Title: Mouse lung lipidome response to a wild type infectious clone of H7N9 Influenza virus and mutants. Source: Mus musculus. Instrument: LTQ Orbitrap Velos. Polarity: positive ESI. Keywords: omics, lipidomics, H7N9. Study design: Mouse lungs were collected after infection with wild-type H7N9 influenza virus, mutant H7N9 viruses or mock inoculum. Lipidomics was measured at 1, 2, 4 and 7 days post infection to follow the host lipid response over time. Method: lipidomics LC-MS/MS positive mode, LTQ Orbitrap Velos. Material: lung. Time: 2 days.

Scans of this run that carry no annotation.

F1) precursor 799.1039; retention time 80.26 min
184.0736 100
314.9246 25
429.0640 16
100.1121 15
146.9823 11
189.8875 8
185.0768 8
123.0408 7
123.1162 7
511.2985 7
660.7228 6
792.9961 6
360.0225 6
395.1934 6
177.0075 6
158.8587 6
367.7184 6
129.1238 6
234.7941 6
142.8641 5

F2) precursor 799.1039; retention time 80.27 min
781.8173 100
780.7736 81
739.7057 47
740.6157 28
755.6025 25
184.0302 17
657.7683 13
738.6731 10
763.7151 10
629.7108 9
429.1622 9
741.5967 9
723.6833 8
525.6237 8
604.9463 8
756.6920 8
725.7095 7
553.5106 7
782.7603 7
613.4890 7
764.7185 7
524.6696 6

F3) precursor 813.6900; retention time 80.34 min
184.0120 100
795.6970 38
628.6272 15
796.7070 8
754.8032 5
753.6080 5
619.0272 3
756.6361 3
683.7297 2
627.6306 2
755.6622 2

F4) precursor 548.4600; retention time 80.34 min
100.1123 100
101.1156 18
306.1445 5
95.0861 4
97.0649 4
290.1270 3
109.1005 3
111.0803 3
199.8576 3

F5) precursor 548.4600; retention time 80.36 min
530.5007 100
531.4353 62
449.3870 44
513.2422 20
488.2899 20
418.2633 20
448.3467 19
305.1687 18
490.5615 17
306.1660 16
504.3597 12
512.3034 9
489.3526 9
475.5359 9
445.3796 8
473.5056 8
491.3804 8
506.4120 8
540.0407 6
532.5439 6
461.4465 6
430.3366 6

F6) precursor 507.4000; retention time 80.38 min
489.4413 100
462.4561 76
450.0152 24
447.3342 17
490.4454 16
448.3164 16
461.5585 15
449.3872 13
419.3480 11
463.5158 5
237.2460 5
488.6672 5
271.1573 4
405.4131 4
225.1130 4
450.7845 3
433.3435 3
466.4267 3
363.2864 3
422.8019 2
337.4114 2
321.3657 2

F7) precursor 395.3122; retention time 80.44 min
377.2331 100
335.1660 23
359.3231 14
378.2305 11
123.0184 10
193.0453 9
349.2523 9
191.0622 8
109.0549 8
165.0986 8
337.1946 7
151.0215 7
307.2169 7
137.0424 6
336.1022 6
125.0883 5
235.0813 5
233.2045 4
111.1312 4
207.1616 4
179.1231 4
195.1676 4

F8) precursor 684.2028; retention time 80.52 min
359.0291 100
341.0184 69
355.0703 61
221.0845 37
429.0894 33
225.0430 32
149.0450 26
285.0098 22
239.0955 19
299.0620 16
281.0515 13
400.9843 9
100.1121 8
223.0630 6
167.0553 6
475.0032 5
418.9956 5
569.4027 5
324.9886 3
209.0134 3
295.1050 3
266.9988 3

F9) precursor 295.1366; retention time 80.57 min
237.0851 100
277.2123 91
259.2342 13
235.2214 12
149.1369 11
278.1585 11
123.1120 10
249.2175 8
137.0755 6
177.1694 5
253.2421 5
221.1688 5
179.1562 5
263.2144 4
238.1716 4
267.2169 4
157.0970 4
207.1341 4
109.1255 3
181.2261 3
219.1245 3
276.1600 3

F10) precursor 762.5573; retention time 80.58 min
100.1124 100
184.0736 73
551.3292 15
607.3929 11
495.2670 8
185.0775 4
663.4529 3

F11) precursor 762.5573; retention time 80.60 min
663.4465 100
183.9828 13
744.7262 8
607.4562 7
743.9067 3
702.6241 3
745.7450 3

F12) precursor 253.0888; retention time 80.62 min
168.9842 100
108.9267 69
132.9631 20
211.0311 18
126.9374 15
100.1124 9
116.9685 7
195.0363 7
150.9738 5
109.1014 4
235.1661 4
195.1008 4
123.1169 4
149.1326 4
123.0808 4
217.1587 3
211.1532 3
193.0202 3
179.0689 2
121.1012 2
235.1477 2
95.0859 2

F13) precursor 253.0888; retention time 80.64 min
210.9923 100
235.1302 50
195.0084 21
193.0853 15
217.1703 10
169.0413 9
207.1773 7
235.9900 6
179.0979 5
197.1377 3
151.1872 3
137.0641 3
125.1381 3
165.1635 3
153.0465 2
111.1303 2
177.1580 2

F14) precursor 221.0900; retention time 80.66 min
221.0882 100
118.9839 33
161.0308 29
179.0414 8
104.9682 3
116.9683 2
132.9995 2
160.9271 2
102.9526 1
136.9945 1
90.9526 1

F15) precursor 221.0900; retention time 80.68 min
203.0882 100
161.0704 29
163.1746 16
177.1526 11
179.1465 11
165.0535 9
193.1318 9
180.0105 5
151.1592 4
189.0474 4
204.1048 4
123.1409 4
149.1153 3
57.0630 3
164.2045 3
153.0889 2
147.0774 2
159.0991 2

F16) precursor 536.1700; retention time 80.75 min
299.0624 100
281.0517 77
415.0374 59
149.0451 45
476.8710 23
359.0291 15
344.9767 13
341.0181 11
221.0845 11
417.8579 11
223.0637 10
503.1085 9
167.0557 9
100.1124 8
239.0954 6
326.9674 4
320.9199 3
451.8638 3
147.0659 3
297.0834 2
225.0426 2
358.8458 2

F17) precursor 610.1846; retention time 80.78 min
285.0101 100
355.0705 81
221.0846 60
149.0451 50
299.0624 45
281.0516 38
239.0951 27
400.9848 27
283.2638 22
418.9957 17
344.9769 14
266.9997 14
167.0554 11
100.1122 9
225.0428 7
415.0389 6
268.9800 5
326.9662 4
255.2325 4
311.2939 4
147.0658 4
339.0409 3

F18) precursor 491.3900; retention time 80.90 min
473.3673 100
431.2755 21
435.2438 19
403.2355 17
433.3599 12
474.3332 12
392.3625 10
455.2112 10
417.2924 9
446.4056 9
445.4216 8
482.8146 8
472.2894 6
475.2659 6
235.0742 5
449.4749 5
429.3067 5
447.3738 5
329.2097 5
456.2141 4
432.1281 4
450.1541 4

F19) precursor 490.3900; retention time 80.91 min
472.3515 100
391.2651 97
473.3740 64
445.3259 35
455.3096 29
430.4932 20
433.4098 13
446.3965 11
402.2508 10
454.3618 10
444.3242 10
450.1203 9
432.3004 9
427.3216 8
429.4189 8
140.9748 8
439.2846 8
416.2733 8
474.3296 8
414.2961 8
405.1765 8
373.2697 7

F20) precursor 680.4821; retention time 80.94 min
662.4794 100
663.5182 34
624.3632 30
645.4252 10
626.9562 8
620.4347 7
622.4130 6
606.5286 5
644.4797 5
621.4900 4
487.0288 4
563.4964 3
627.5984 3
423.4808 3
608.2606 3
625.2422 2
595.1249 2
636.1198 2
617.6400 2
510.2559 2
548.3179 2
339.3925 2

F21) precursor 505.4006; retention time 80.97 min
487.3826 100
488.4171 26
447.1937 22
445.3285 22
497.1049 13
460.3421 10
469.4276 10
417.2068 9
461.5104 7
443.4418 6
446.3339 6
419.4042 5
441.9521 5
428.1299 5
411.0707 5
221.0146 5
391.3560 4
204.9914 4
365.2411 4
211.1303 4
392.9934 4
223.1407 4

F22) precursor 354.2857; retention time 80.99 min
103.0308 100
175.0204 71
337.2133 31
336.4054 7

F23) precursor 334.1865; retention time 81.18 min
316.2546 100
317.1694 73
101.0648 57
171.1525 41
97.1295 39
115.0511 30
109.0407 29
113.0441 27
111.0550 25
299.2134 23
149.1607 22
169.1320 20
274.3062 19
141.1580 19
123.0982 19
167.1057 19
125.1370 16
99.1072 15
157.1400 15
260.2889 14
288.9388 14
257.1487 12

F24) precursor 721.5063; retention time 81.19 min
184.0732 100
185.0766 14
100.1121 8
559.8638 5
662.9637 5
528.8290 4
541.9578 4
260.0299 4
421.6830 4
97.0724 4
507.2061 4
268.0619 4
110.0966 4
257.7390 4
158.9409 4
304.1280 4
243.1998 4
197.1054 4

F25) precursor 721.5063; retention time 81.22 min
703.7015 100
661.5297 55
702.8251 25
184.0486 23
704.6603 21
633.4126 17
663.3820 17
675.6409 13
477.4754 11
677.5558 10
485.2875 9
591.4464 9
533.3573 8
573.7474 8
665.5189 8
647.5310 8
664.5507 8
489.6931 8
515.2476 7
645.6061 7
351.3246 7
559.3256 7

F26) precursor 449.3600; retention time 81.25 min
291.0896 100
290.1099 83
141.0440 75
431.3181 67
142.0680 54
289.1324 41
449.3547 37
309.1568 31
85.0674 26
308.1345 24
389.2160 24
99.0656 19
143.1065 13
307.1585 10
391.3082 10
413.4314 9
433.2149 7
432.3983 7
361.2309 6
149.0234 5
150.0182 5
403.3606 4

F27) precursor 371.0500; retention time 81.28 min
328.9739 100
259.1314 72
353.2739 42
355.0403 39
241.1451 22
194.9823 22
128.9501 21
147.0145 20
311.0903 17
295.0369 12
352.2850 11
354.3459 9
268.3173 8
313.1061 5
106.0230 5
237.1399 4
309.3112 4
335.3357 4
111.0344 4
255.1476 4
297.2422 4
310.2352 3

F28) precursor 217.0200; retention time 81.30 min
157.0042 100
199.0347 72
173.0358 51
175.8820 39
155.0638 24
157.9835 22
175.0745 15
111.0791 13
159.1103 13
147.0126 11
185.1642 11
183.1874 9
189.1884 8
200.1271 8
114.9986 7
129.1140 6
114.0908 4
170.0391 3
161.0473 3
95.1202 3
160.1028 3
135.0880 3

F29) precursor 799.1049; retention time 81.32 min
781.7328 100
780.8353 58
739.6466 51
740.8054 36
755.7566 23
711.6338 17
429.1487 16
184.1037 14
657.7289 13
547.4930 11
493.4455 11
741.6716 10
604.4698 10
782.6516 9
738.7091 9
605.2198 9
754.9177 8
668.5376 8
427.3985 8
525.6743 8
553.4032 8
667.4854 8

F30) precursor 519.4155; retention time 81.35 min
501.4424 100
461.3490 28
502.4709 27
459.2304 26
483.3853 19
500.5920 16
420.2672 12
445.3335 11
503.2822 11
460.3644 9
431.3024 7
473.4540 7
281.1092 6
255.1229 6
253.1343 6
419.3777 6
313.2051 6
457.4911 6
151.1331 6
447.2770 6
425.4713 5
379.3222 5

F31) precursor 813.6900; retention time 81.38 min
183.9908 100
795.7013 46
628.5892 14
796.6455 9
753.6846 8
754.8127 4
755.7203 4
619.1199 3
726.6028 3
728.6512 3
769.7805 2
778.0149 2
673.5553 2
725.6373 2
627.6384 2
715.7266 2

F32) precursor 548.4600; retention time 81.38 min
100.1123 100
101.1156 15
306.1419 6
297.1555 3
97.0655 3
143.1531 3
270.2459 3
109.9835 3
204.9295 3
174.8065 3
470.2811 3

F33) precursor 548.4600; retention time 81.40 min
530.4038 100
531.3680 51
449.3742 33
490.3113 18
488.4839 18
418.3397 16
306.1108 14
448.5008 14
513.2555 13
489.2426 12
502.4570 11
491.2880 11
474.9467 10
305.2117 9
503.3875 9
341.3782 8
512.3812 8
507.0256 6
487.4961 6
532.0975 6
431.2241 5
447.8346 5

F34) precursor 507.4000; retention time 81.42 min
489.4225 100
462.3485 71
449.7729 30
447.3547 18
461.4105 17
471.3826 14
448.3833 12
490.3957 11
419.3619 6
393.3565 5
445.5183 4
433.3781 4
271.0881 4
450.8692 4
253.1355 3
377.4128 3
463.4654 3
407.3094 3
349.2462 3
491.1473 3
389.3236 3
390.2623 3

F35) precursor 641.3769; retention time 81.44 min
623.5381 100
583.3978 36
624.4463 27
622.7429 27
194.9413 24
581.4781 23
599.2900 16
567.4847 13
283.3473 12
605.4414 12
495.2980 11
597.6713 11
606.4203 11
632.0921 11
312.3029 10
451.3861 10
613.6060 10
284.2932 10
607.5294 9
584.5161 9
580.5887 9
337.0924 8

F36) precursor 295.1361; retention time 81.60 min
237.0373 100
277.1509 96
259.1387 15
235.1250 13
123.1001 8
149.0414 7
207.0657 7
249.2126 6
278.1484 6
267.2699 5
253.1591 4
157.0294 4
137.0948 4
177.0724 4
221.1776 4
181.1610 4
263.2358 4
217.1362 3
211.1524 3
165.0952 3
151.0034 3
135.0523 3

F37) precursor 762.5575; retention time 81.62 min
663.4572 100
183.9561 16
744.5608 9
607.4473 8
745.6014 5
702.4343 2

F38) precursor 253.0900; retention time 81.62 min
168.9842 100
108.9268 45
211.0311 24
132.9631 15
126.9374 10
195.0364 6
100.1123 6
235.1686 5
116.9683 4
150.9735 4
217.1593 3
109.1014 3
123.0807 3
195.1009 2
211.1531 2
179.0685 2
193.0198 2
149.1326 2

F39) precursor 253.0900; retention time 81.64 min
211.0403 100
235.1837 60
193.0547 18
195.0405 16
207.1876 7
236.1264 7
169.0766 6
217.2051 6
179.1867 5
197.1943 4
165.1230 4
123.1592 4
137.0979 4
225.2654 3
141.1469 3
175.0632 2

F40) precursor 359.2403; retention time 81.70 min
341.2568 100
299.1437 34
342.2854 33
285.1536 22
317.0903 17
313.1963 15
211.0724 11
123.0689 10
303.2311 9
261.1916 8
271.2350 8
196.9758 8
323.9912 8
275.3308 8
227.2423 7
255.0805 7
136.9420 6
199.1851 6
314.2899 6
177.1757 6
315.3781 6
237.1512 6

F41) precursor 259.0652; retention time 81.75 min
241.1123 100
242.1352 47
217.0384 38
199.1294 29
185.1701 16
231.1831 16
213.0691 15
223.2338 14
171.1263 12
157.0250 12
183.0819 9
175.1066 9
147.1276 7
112.0960 6
199.7816 6
141.0828 6
203.1385 6
189.0544 5
149.0818 5
225.2270 4
101.0418 4
113.1117 4

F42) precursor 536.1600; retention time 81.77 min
299.0624 100
281.0517 82
415.0374 61
149.0451 49
476.8713 28
359.0291 16
344.9769 13
221.0846 12
417.8575 11
167.0556 11
503.1078 10
223.0638 10
341.0186 10
100.1123 7
239.0953 5
320.9196 3
326.9667 3
147.0658 3
297.0835 3
358.8459 2
225.0430 2
451.8636 2

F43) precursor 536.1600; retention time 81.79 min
519.0892 100
503.1310 35
281.0335 23
517.5035 5
519.8579 4

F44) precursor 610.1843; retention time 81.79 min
285.0100 100
355.0703 79
221.0845 54
149.0450 47
299.0622 40
281.0515 35
400.9854 29
239.0950 27
283.2635 20
344.9771 18
418.9961 17
266.9993 14
167.0558 9
100.1124 8
415.0354 6
225.0430 5
311.2955 5
326.9669 4
268.9787 3
255.2330 3
147.0658 3
339.0390 2

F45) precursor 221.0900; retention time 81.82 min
221.0883 100
118.9840 33
161.0309 29
179.0415 9
104.9683 3
160.9271 3
116.9684 2
132.9996 2
102.9526 1
136.9946 1

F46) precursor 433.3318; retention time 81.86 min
275.0765 100
289.0902 97
127.0611 63
141.0504 63
320.9084 45
85.1143 34
322.8954 33
293.1785 31
307.1269 22
415.3304 21
148.9771 19
99.0291 15
416.2553 9
319.0000 7
210.9951 7
373.1263 6
208.9947 5
375.3633 4
321.8396 4
345.1801 2
397.3610 2
323.9640 2

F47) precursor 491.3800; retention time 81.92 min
473.4692 100
435.3044 19
431.2264 17
403.2708 16
474.2989 15
433.3293 11
417.3097 9
482.8744 9
329.1324 7
392.3113 7
445.4571 6
450.0374 6
455.2759 5
295.1042 5
333.2035 5
456.2623 5
361.2459 5
472.7970 5
255.1989 5
432.1166 4
389.3693 4
391.4788 4

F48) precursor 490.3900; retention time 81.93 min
472.3676 100
391.2525 98
473.3279 90
490.3952 64
455.3053 28
430.2769 22
445.3310 21
454.2897 19
434.0469 12
402.2128 12
431.2138 11
450.0726 11
427.2890 10
446.5142 10
415.3285 9
435.1285 7
403.2792 7
307.2031 7
432.3006 7
416.3298 7
448.3197 6
322.1814 6

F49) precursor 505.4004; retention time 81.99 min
487.4967 100
447.1994 19
445.3583 19
469.5203 11
417.3672 10
459.5091 9
496.9372 9
486.8649 7
373.1985 6
460.5181 6
488.2924 5
309.3220 5
471.4218 5
461.5134 4
406.2920 4
375.2786 4
405.2890 4
489.4445 4
122.9555 4
235.0960 4
267.1225 4
211.1031 3

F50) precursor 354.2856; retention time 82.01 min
103.0759 100
175.0573 71
337.2445 29

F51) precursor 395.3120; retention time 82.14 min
377.2919 100
335.2140 21
359.3660 17
378.2645 15
151.1158 14
349.3336 8
165.1646 8
137.0762 8
109.1409 8
123.1034 8
337.1735 8
193.1977 7
233.2152 6
353.2325 6
307.2470 6
125.1285 6
351.3286 5
336.0619 5
235.1909 5
167.1169 5
95.1287 4
205.1842 4

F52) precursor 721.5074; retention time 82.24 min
703.5776 100
661.4991 91
663.5901 42
184.0423 34
591.4309 26
647.4125 21
461.3746 18
633.4867 18
704.5961 17
465.3260 15
645.5795 14
485.3087 14
533.5438 14
603.6152 13
659.7333 12
685.5343 12
679.5419 11
521.3864 11
589.6239 9
563.5398 9
517.5375 9
227.2274 9

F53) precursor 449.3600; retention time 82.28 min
291.1490 100
290.1653 83
431.3449 76
141.0689 75
142.1201 66
289.1957 38
309.1939 38
85.1093 26
308.1942 25
99.0788 20
389.2840 19
143.1519 17
100.1282 14
432.2267 14
391.4120 10
413.4277 8
307.2401 8
433.1956 7
149.0037 7
150.0461 7
123.1088 5
430.4174 5

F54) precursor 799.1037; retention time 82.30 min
781.6561 100
780.6355 71
739.6334 59
740.6462 29
183.9864 20
741.8422 19
657.6509 18
605.1182 18
782.6134 18
725.5540 16
737.6449 15
699.7812 14
755.5444 13
669.5159 13
756.6282 12
547.3946 12
429.0521 11
738.6189 10
635.7838 10
711.7177 10
553.4113 9
427.3028 9

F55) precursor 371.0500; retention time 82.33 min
328.9556 100
259.0974 89
355.0457 48
353.1841 37
128.9538 31
241.0483 29
146.9710 25
194.9541 22
311.0513 20
294.9603 15
268.2224 12
354.2000 8
313.1412 7
329.7043 5
111.0515 5
297.0877 5
310.2152 4
253.2503 4
269.0625 4
255.1786 4
296.1854 4
106.1178 4

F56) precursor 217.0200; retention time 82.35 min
157.0557 100
199.1790 60
173.1701 42
155.1190 34
176.0149 34
175.0730 22
159.1065 17
133.0881 15
161.1595 10
147.0847 10
135.1443 9
174.0624 8
157.9743 7
115.0839 6
114.0468 6
117.0819 6
203.1588 4
99.1247 4
129.1339 4
121.1058 3
200.1272 3
181.1712 3

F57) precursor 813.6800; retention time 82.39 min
184.0049 100
795.7344 51
628.6018 19
753.7037 9
796.6056 7
754.6580 6
778.6420 3
755.6099 3
725.6821 3
673.6084 3
728.5825 3
619.0989 2
184.8265 2
751.8005 2
726.6168 2
756.4893 2

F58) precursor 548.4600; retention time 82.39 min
100.1123 100
101.1155 15
306.1425 9
325.0209 5
123.1163 5
512.4430 4
481.4550 4
313.9800 4
494.3703 4
327.8507 4
166.9538 4
156.9072 3
358.4352 3
125.0919 3

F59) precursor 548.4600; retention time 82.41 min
530.3918 100
531.3215 56
449.3189 27
488.3504 24
489.3204 21
490.3476 21
448.4286 20
513.1950 16
475.4130 15
418.1872 11
306.1479 11
305.1567 10
474.3398 8
512.3978 8
417.2716 7
503.3319 7
540.2343 7
430.9650 6
491.2114 6
472.3633 6
123.1175 6
450.3891 5

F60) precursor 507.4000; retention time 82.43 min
489.3999 100
462.3479 69
447.2654 24
490.3227 18
461.3683 17
448.2690 17
450.1938 17
449.3952 16
471.4818 15
463.3254 7
433.3701 5
419.3028 4
196.9812 3
389.3434 3
403.3974 3
334.7397 3
491.1924 3
271.0916 3
321.2519 3
405.3249 3
349.3103 3
307.2559 3
